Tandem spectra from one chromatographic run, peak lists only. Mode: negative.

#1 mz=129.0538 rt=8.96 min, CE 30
58.0279 7
59.0120 5
61.9865 21
65.0127 45
85.0276 100
85.0641 4
86.0224 4
86.0592 47
88.0385 78
89.0124 15
101.0225 38
111.0432 4
112.0384 19
129.0536 21

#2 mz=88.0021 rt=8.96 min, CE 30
59.0120 74
60.9913 15
71.0121 100
71.0315 13
88.0024 22

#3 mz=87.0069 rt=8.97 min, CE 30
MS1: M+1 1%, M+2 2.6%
59.0119 4
59.9158 2
60.9305 2
69.0329 2
87.0069 100

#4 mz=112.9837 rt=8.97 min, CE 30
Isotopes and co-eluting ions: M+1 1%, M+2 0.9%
58.0278 4
68.9939 100
69.0327 9
71.0234 8
72.0074 7
85.0276 10
86.0227 5
96.0071 6
112.9836 5

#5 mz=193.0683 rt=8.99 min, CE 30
74.0229 100
75.0201 5
75.0262 28
76.0271 3
89.9238 2
90.9316 31
102.9316 4
102.9469 7
104.9452 3
104.9514 4
146.9219 5
193.0690 6

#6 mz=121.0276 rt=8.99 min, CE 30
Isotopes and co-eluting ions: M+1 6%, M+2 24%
65.9967 1
66.0330 1
67.0285 2
79.0283 2
82.0152 1
93.0327 1
94.0279 17
95.0232 1
108.0197 2
121.0276 100

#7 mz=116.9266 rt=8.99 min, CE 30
59.0121 2
71.0485 1
72.0072 1
73.0277 50
74.0230 3
74.0311 2
90.0077 2
99.0069 5
99.9239 14
100.9241 2
116.9266 100

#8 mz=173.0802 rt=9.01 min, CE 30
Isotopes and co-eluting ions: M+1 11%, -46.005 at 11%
59.0121 2
83.0484 4
111.0797 100
112.0830 6
128.8761 13
129.0902 7
131.0891 5
155.0695 3
173.0802 72

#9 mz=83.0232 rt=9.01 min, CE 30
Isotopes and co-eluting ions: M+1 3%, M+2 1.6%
66.9573 1
67.9996 1
83.0232 100

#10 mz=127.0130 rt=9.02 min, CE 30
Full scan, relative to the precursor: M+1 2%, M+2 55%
82.0279 28
83.0119 5
84.0436 10
85.0389 50
86.0229 23
127.0130 100

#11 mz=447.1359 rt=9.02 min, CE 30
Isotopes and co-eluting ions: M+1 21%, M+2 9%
74.0231 9
99.0543 5
128.0334 32
143.0443 56
146.0438 7
160.0055 19
177.0321 9
179.0447 15
210.0869 16
254.0768 20
272.0878 31
288.0653 9
306.0752 100
307.0784 10

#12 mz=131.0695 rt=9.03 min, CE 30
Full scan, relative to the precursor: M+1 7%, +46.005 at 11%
57.0326 3
65.0127 15
67.0285 12
69.0326 7
85.0276 6
85.0640 100
86.0673 4
87.0433 60
88.0467 3
89.0128 15
91.0284 17
105.0438 4
113.0226 7
131.0694 92

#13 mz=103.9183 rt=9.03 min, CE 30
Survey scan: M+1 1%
59.0119 2
64.0175 1
68.9299 2
72.9913 6
75.0069 5
87.9234 3
103.9183 100

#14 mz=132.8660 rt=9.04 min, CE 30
65.0126 3
65.9967 1
69.9637 1
71.0120 1
91.0283 2
92.0124 1
92.0236 4
106.0388 1
107.0344 15
115.0019 1
115.9187 1
132.8660 100

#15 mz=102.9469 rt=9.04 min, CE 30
57.0329 84
58.9571 16
59.0121 68
73.0279 12
74.0228 11
85.9279 11
87.9234 100
89.0290 9
98.9075 9

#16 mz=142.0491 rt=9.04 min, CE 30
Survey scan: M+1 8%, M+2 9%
66.8997 4
99.0432 17
114.0541 9
125.0220 5
142.0491 100

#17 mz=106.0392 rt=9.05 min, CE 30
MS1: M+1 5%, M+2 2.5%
64.0049 3
64.0175 11
65.0127 25
65.9967 7
79.0284 1
87.9235 4
89.9238 1
103.9184 2
106.0392 100

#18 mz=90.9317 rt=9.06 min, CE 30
50.0020 5
64.0174 2
65.0127 20
90.9317 100

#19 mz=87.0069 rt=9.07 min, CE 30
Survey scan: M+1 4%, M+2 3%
59.0121 3
69.7069 6
72.1148 2
76.4356 1
87.0069 100

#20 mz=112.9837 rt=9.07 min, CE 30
58.0280 2
68.9939 100
69.0328 10
71.0233 10
72.0072 5
85.0276 14
86.0228 5
96.0071 4
112.9838 5

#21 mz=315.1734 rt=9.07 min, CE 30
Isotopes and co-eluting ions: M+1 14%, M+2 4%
69.0941 11
91.0529 3
99.9241 5
111.0180 13
115.9192 4
137.0695 2
152.9025 3
166.8599 3
180.8430 15
197.8553 2
213.8403 5
229.1339 6
277.1645 2
315.1738 100

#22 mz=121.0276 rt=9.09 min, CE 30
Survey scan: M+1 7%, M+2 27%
65.0126 1
65.9968 1
66.0330 1
67.0283 2
79.0282 3
82.0153 1
93.0326 1
94.0280 17
95.0233 2
108.0194 1
121.0276 100

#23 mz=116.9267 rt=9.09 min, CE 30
59.0119 1
71.0482 1
72.0071 1
73.0277 40
74.0229 2
74.0309 1
90.0078 4
91.0283 1
99.0069 3
99.9239 15
100.9239 2
116.9266 100

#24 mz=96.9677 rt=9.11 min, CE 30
78.9572 100
96.9678 17

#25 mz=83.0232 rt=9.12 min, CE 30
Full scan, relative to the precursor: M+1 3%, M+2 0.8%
66.9571 1
75.0185 1
83.0232 100

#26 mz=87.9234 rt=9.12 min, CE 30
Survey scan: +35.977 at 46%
59.0121 71
60.9914 14
71.0119 100
77.0085 11
87.9235 69

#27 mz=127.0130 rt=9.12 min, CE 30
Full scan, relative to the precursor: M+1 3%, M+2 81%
68.9269 30
73.9870 6
82.0281 54
84.0437 10
85.0388 62
93.8984 6
116.8943 5
119.0093 6
127.0129 100

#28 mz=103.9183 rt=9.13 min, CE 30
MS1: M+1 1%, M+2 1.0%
59.0121 1
64.0173 1
68.9307 2
72.9912 5
75.0069 5
87.9234 3
103.9183 100

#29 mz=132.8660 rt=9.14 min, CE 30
65.0126 3
65.9967 1
71.0119 1
91.0282 2
92.0121 1
92.0234 5
106.0391 2
107.0237 3
107.0344 15
115.0016 2
115.9186 1
132.8659 100

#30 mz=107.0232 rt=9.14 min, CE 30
64.0049 11
64.0173 3
65.0127 100
65.9967 38
90.0077 5
103.9183 5
107.0235 22

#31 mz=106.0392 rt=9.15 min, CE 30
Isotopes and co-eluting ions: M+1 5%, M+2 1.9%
64.0048 3
64.0175 12
65.0127 29
65.9967 7
79.0280 2
87.9233 5
89.9238 1
103.9181 1
106.0392 100

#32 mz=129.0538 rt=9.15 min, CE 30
58.0280 22
59.0121 4
61.9865 23
65.0127 69
85.0277 100
86.0229 6
86.0593 34
87.0072 4
88.0386 75
89.0126 17
101.0225 40
103.0287 13
112.0387 20
129.0538 24

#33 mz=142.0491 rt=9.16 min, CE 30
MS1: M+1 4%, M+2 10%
71.0123 5
99.0429 19
100.0385 6
114.0544 8
115.0281 6
116.0236 9
131.9803 5
142.0488 100

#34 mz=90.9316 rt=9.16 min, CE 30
50.0019 6
64.0175 2
65.0127 22
90.9316 100

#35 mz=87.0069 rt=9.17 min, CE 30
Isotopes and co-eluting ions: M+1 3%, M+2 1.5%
50.2793 2
68.0155 2
69.7060 8
77.1845 2
87.0069 100

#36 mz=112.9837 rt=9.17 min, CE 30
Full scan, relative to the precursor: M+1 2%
58.0282 4
68.9939 100
69.0327 10
71.0232 7
72.0072 6
85.0277 10
86.0230 4
96.0073 5
112.9837 5

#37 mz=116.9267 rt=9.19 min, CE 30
59.0120 2
71.0483 1
72.0073 2
73.0277 37
74.0229 3
74.0310 1
90.0078 3
99.0069 3
99.9239 14
100.9241 2
116.9266 100

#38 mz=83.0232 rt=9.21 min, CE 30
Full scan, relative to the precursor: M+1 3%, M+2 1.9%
68.8638 1
83.0232 100

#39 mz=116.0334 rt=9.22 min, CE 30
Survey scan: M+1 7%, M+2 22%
59.0120 3
65.0127 4
72.0438 5
73.0277 100
74.0230 10
88.0385 4
89.0126 8
90.0078 6
98.0228 5
99.0069 8
99.9239 37
116.0334 11

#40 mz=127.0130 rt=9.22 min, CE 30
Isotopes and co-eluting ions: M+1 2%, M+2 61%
58.0280 8
82.0281 39
83.0485 7
83.9523 10
84.0434 22
85.0389 46
86.0227 8
100.0386 5
127.0130 100

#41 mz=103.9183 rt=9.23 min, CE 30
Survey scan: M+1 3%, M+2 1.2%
59.0119 2
68.9307 2
72.9913 6
74.0229 1
75.0069 6
87.9234 3
103.9183 100

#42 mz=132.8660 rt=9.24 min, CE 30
65.0128 4
65.9965 1
71.0120 1
91.0281 3
92.0123 1
92.0236 5
106.0390 2
107.0235 4
107.0344 18
115.0019 2
115.9187 2
132.8660 100

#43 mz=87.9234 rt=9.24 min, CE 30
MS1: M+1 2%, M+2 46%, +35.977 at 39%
59.0121 46
69.0923 12
69.0957 49
71.0120 100
72.9873 9
87.9235 96

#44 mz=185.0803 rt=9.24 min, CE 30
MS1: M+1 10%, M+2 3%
59.0120 4
61.9866 6
83.0232 6
97.9678 16
121.0503 4
123.0796 15
125.0953 4
139.8708 20
141.0902 100
141.9572 8
142.0853 6
142.0939 4
157.8815 11
185.0799 20

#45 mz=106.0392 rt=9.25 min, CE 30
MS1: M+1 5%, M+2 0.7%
64.0049 4
64.0175 10
65.0127 29
65.9968 5
79.0283 2
87.9234 7
89.9238 1
103.9185 1
106.0392 100

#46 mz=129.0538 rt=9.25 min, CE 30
58.0280 14
59.0119 7
61.9864 19
65.0128 46
83.0482 6
85.0276 100
86.0593 44
88.0385 85
89.0125 18
101.0225 46
103.0280 6
103.9180 6
112.0383 22
129.0531 27

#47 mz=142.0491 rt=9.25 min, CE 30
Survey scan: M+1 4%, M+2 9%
78.9168 5
99.0433 8
99.0795 4
114.0543 8
115.0285 5
115.0384 3
116.0228 5
142.0491 100

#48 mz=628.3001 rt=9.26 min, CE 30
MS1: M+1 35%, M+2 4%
74.0229 7
128.0334 31
143.0444 47
146.0441 5
160.0056 15
177.0322 8
179.0446 14
210.0871 15
254.0771 23
272.0877 43
288.0649 8
306.0752 100
307.0775 7
628.2997 12

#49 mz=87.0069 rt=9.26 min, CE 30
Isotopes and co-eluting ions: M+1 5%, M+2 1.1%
59.0119 4
59.0444 2
69.7080 4
87.0069 100

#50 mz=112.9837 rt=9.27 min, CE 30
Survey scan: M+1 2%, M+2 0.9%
68.9939 100
69.0326 9
70.0146 2
71.0230 7
72.0072 8
85.0278 10
86.0226 5
96.0072 2
112.9836 6

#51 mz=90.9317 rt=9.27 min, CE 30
50.0019 4
64.0175 2
65.0127 21
90.9317 100

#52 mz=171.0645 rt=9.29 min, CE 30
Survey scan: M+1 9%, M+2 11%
83.9524 4
124.8894 4
126.8791 19
127.0745 100
127.9421 2
128.0779 6
171.0645 23

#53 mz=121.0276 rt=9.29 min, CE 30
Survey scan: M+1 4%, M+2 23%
66.0331 1
67.0283 1
79.0282 2
82.0156 1
93.0327 1
94.0279 17
95.0231 1
108.0198 1
121.0276 100

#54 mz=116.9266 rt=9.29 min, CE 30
59.0120 1
71.0482 1
72.0072 1
73.0277 38
74.0230 3
74.0311 2
90.0078 3
99.0069 4
99.9239 14
100.9241 2
116.9266 100

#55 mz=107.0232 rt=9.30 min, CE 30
64.0050 11
65.0128 100
65.9968 36
90.0077 4
103.9181 4
107.0235 20

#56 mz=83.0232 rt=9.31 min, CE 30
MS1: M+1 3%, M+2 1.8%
67.9996 1
83.0232 100

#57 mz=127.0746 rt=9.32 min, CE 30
82.0279 67
83.9527 13
84.0436 12
85.0387 56
86.0229 42
100.0382 11
127.0747 100

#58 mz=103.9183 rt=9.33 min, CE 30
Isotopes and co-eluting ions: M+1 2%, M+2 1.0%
59.0121 2
68.9294 2
72.9913 5
75.0069 6
87.9236 3
103.9183 100

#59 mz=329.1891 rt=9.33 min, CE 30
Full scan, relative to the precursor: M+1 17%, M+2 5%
63.9607 1
91.0532 1
100.0022 1
126.8798 1
136.9081 1
137.0701 1
138.9049 1
170.8693 1
182.8956 1
229.1332 7
241.0503 2
251.2120 4
285.1044 3
329.1891 100

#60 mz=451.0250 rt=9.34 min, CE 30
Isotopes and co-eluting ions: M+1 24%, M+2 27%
103.9185 6
120.9032 11
150.9138 7
186.9504 17
204.9612 47
242.9883 9
269.9753 6
315.0244 7
317.0402 39
331.0203 6
361.0300 100
362.0319 14
405.0191 7
407.0363 6

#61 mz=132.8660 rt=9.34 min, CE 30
65.0127 4
65.9965 1
69.0940 1
69.0974 1
71.0120 1
91.0282 2
92.0122 1
92.0235 6
106.0392 3
107.0238 3
107.0344 23
115.0016 2
115.9189 2
132.8660 100

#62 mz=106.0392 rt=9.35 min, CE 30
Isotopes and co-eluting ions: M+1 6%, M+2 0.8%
64.0049 3
64.0175 12
65.0127 27
65.9968 5
79.0283 1
87.9234 5
89.9238 1
103.9186 2
106.0392 100

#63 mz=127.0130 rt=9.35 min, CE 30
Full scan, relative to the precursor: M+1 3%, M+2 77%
82.0280 43
84.0436 11
85.0388 29
86.0229 24
94.1311 5
100.0384 7
120.9300 5
124.1418 5
127.0130 100

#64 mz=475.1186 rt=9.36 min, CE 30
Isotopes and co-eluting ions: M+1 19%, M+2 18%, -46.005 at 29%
87.9234 5
103.9184 8
104.9085 7
106.9417 3
132.9034 8
150.9139 26
319.0927 3
321.1087 4
337.1035 7
339.1183 95
340.1212 14
383.1081 100
384.1113 13

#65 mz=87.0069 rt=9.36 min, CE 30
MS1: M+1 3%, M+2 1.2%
52.5103 2
57.4442 2
59.0118 3
64.2164 2
69.7066 4
69.7100 4
79.6655 3
87.0069 100

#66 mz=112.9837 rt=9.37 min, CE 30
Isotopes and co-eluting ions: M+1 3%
57.0327 2
68.9939 100
69.0328 12
70.0163 5
71.0233 9
72.0074 9
85.0277 12
86.0230 8
96.0070 5
112.9836 6

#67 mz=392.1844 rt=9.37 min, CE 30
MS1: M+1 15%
61.9866 100
99.9237 7
118.8979 7
329.1887 10
348.0151 3

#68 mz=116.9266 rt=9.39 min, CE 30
59.0119 2
69.0342 1
71.0483 1
72.0071 1
73.0277 35
74.0228 2
74.0309 1
90.0078 2
99.0069 3
99.9239 16
100.9241 2
116.9266 100

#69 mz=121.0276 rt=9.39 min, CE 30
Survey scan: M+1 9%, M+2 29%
65.9965 1
66.0331 1
67.0282 2
69.0807 1
79.0283 2
93.0327 1
94.0280 17
95.0232 1
108.0197 1
121.0276 100

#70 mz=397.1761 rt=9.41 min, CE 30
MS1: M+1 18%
103.9183 3
106.0389 3
113.1223 2
140.8848 3
273.1938 66
274.1972 6
307.1802 4
329.1500 3
329.1890 100
330.1917 12
351.1705 82
352.1728 9

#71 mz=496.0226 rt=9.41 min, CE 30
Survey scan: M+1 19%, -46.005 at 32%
78.9571 36
103.9186 73
119.8956 43
152.9939 100
153.8488 40
153.8894 22
301.0080 20
339.1190 44
348.0213 21
360.0222 72
362.0370 59
383.1079 52
409.2340 21
414.0818 42

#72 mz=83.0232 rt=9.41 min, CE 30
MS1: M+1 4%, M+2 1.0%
66.9574 1
67.9997 1
68.8897 1
83.0232 100

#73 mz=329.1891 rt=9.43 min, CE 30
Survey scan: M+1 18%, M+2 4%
61.0835 3
69.0951 6
69.0989 11
90.0408 3
136.9076 5
146.9985 4
229.1351 4
230.0487 3
329.1891 100

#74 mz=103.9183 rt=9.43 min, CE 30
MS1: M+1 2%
59.0120 2
72.9913 6
75.0069 5
87.9233 3
103.9184 100

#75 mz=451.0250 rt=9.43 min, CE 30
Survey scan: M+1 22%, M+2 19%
103.9180 6
120.9033 11
150.9140 6
186.9505 15
198.9980 6
204.9611 42
242.9879 9
315.0253 8
317.0403 39
331.0193 6
361.0301 100
362.0326 12
405.0208 7
407.0346 7

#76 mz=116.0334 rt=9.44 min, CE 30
59.0122 6
65.0126 3
72.0436 4
73.0277 100
74.0231 9
88.0385 5
89.0127 9
90.0079 6
98.0228 4
99.0069 8
99.9239 41
116.0334 14

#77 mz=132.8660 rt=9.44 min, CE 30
65.0128 5
65.9967 2
68.0122 1
71.0119 1
91.0281 3
92.0120 2
92.0234 6
106.0391 2
107.0235 4
107.0344 20
115.0019 3
115.9187 2
132.8660 100

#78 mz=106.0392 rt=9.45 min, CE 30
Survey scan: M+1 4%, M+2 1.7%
64.0050 2
64.0176 11
65.0127 26
65.9967 5
79.0283 1
87.9234 5
103.9179 1
106.0392 100

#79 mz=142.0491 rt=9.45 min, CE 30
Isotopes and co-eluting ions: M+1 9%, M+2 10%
59.0120 4
107.9886 3
116.0232 8
123.9000 4
142.0491 100

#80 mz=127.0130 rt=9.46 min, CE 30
82.0279 35
84.0438 23
85.0388 43
127.0129 100

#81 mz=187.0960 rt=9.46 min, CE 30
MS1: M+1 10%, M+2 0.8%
61.9865 3
97.0640 5
99.9239 2
99.9472 3
125.0953 100
126.0986 6
141.8663 17
143.1059 2
159.8770 8
169.0852 4
187.0959 73

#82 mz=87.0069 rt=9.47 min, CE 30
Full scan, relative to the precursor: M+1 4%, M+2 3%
59.0119 4
69.7079 9
75.1615 2
87.0069 100

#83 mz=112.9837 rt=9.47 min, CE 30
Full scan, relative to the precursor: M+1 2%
58.0279 2
68.9939 100
69.0326 10
71.0118 2
71.0231 6
72.0072 7
85.0276 10
86.0227 5
112.9837 5

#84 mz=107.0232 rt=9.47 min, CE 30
64.0050 12
65.0127 100
65.9968 30
79.0281 2
90.0079 5
103.9183 6
107.0235 20

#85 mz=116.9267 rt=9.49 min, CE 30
59.0121 1
71.0483 1
72.0071 1
73.0277 33
74.0229 2
74.0309 1
90.0078 2
91.0283 1
99.0070 3
99.9240 15
100.9241 2
116.9267 100

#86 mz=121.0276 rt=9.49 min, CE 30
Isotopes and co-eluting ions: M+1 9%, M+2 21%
66.0331 1
67.0282 1
79.0283 1
93.0326 1
94.0280 17
95.0232 1
108.0197 1
121.0277 100

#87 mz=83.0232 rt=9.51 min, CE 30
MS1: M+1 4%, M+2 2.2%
66.9575 1
67.9997 1
83.0232 100

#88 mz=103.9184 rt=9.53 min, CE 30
59.0119 2
68.9307 2
72.9912 5
75.0069 4
87.9234 4
103.9183 100

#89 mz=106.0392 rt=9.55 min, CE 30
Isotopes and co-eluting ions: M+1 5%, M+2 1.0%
64.0049 2
64.0175 11
65.0127 25
65.9967 4
87.9234 5
89.9240 1
103.9183 1
106.0392 100

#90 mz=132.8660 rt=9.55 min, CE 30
65.0127 3
65.9968 1
71.0119 1
91.0282 2
92.0235 4
107.0237 3
107.0344 15
115.0017 1
115.9188 1
132.8660 100

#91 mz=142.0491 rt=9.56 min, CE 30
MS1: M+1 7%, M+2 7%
99.0430 8
115.0283 5
116.0238 5
142.0491 100

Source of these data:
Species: Homo sapiens
This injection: strain: RKO; time: 72 h pyruvate deprivation; treatment: nicotinamide 10 mM for 6 h, then pyruvate deprivation; method: negative mode, HSS T3 reversed phase; material: colorectal cancer cells; genotype: SIRT3 knockdown (shSIRT3)
Study: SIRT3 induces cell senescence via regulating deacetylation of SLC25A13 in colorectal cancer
